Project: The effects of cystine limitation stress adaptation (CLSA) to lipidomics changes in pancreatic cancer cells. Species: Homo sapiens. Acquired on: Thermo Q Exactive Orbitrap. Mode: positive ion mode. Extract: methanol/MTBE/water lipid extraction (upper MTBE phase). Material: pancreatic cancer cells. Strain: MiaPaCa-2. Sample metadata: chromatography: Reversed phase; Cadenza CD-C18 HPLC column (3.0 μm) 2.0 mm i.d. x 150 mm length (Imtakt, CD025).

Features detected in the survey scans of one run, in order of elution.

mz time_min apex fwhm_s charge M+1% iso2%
306.227 2.07 1.7e6 23 - - -
258.206 2.07 1.6e6 25 - - -
334.259 2.07 1.5e6 13 - - -
304.248 2.07 1.5e6 22 - - -
336.238 2.07 1.5e6 20 - - -
264.180 2.07 1.4e6 22 - - -
318.264 2.07 1.4e6 16 - - -
400.306 2.07 1.4e6 30 - - -
386.254 2.07 1.3e6 32 - - -
402.249 2.07 1.3e6 13 - - -
372.238 2.07 1.3e6 22 - - -
414.321 2.07 1.3e6 26 - - -
350.217 2.07 1.3e6 32 - - -
241.143 2.07 1.2e6 19 - - -
292.175 2.07 1.2e6 40 - - -
346.295 2.07 1.2e6 32 - - -
300.253 2.07 1.2e6 35 - - -
232.191 2.07 1.1e6 22 - - -
278.196 2.07 1.1e6 19 - - -
384.275 2.07 1.1e6 31 - - -
430.316 2.07 1.0e6 30 - - -
414.285 2.07 7.9e5 32 - - -
412.306 2.07 7.9e5 23 - - -
237.185 2.07 7.3e5 31 - - -
366.248 2.07 7.3e5 13 - - -
394.244 2.07 7.1e5 26 - - -
295.190 2.07 7.0e5 30 - - -
428.301 2.07 7.0e5 34 - - -
444.295 2.07 6.8e5 30 - - -
398.290 2.07 6.7e5 29 - - -
458.311 2.07 6.6e5 26 - - -
197.154 2.07 5.9e5 35 - - -
449.349 2.12 5.6e6 16 - - -
387.180 2.12 4.9e6 13 - - -
421.317 2.12 4.8e6 16 - - -
446.254 2.12 4.6e6 13 - - -
298.201 2.12 3.8e6 16 - - -
460.269 2.12 3.5e6 13 1 33 -
474.285 2.12 3.0e6 13 - - -
358.259 2.12 2.9e6 37 1 28 -
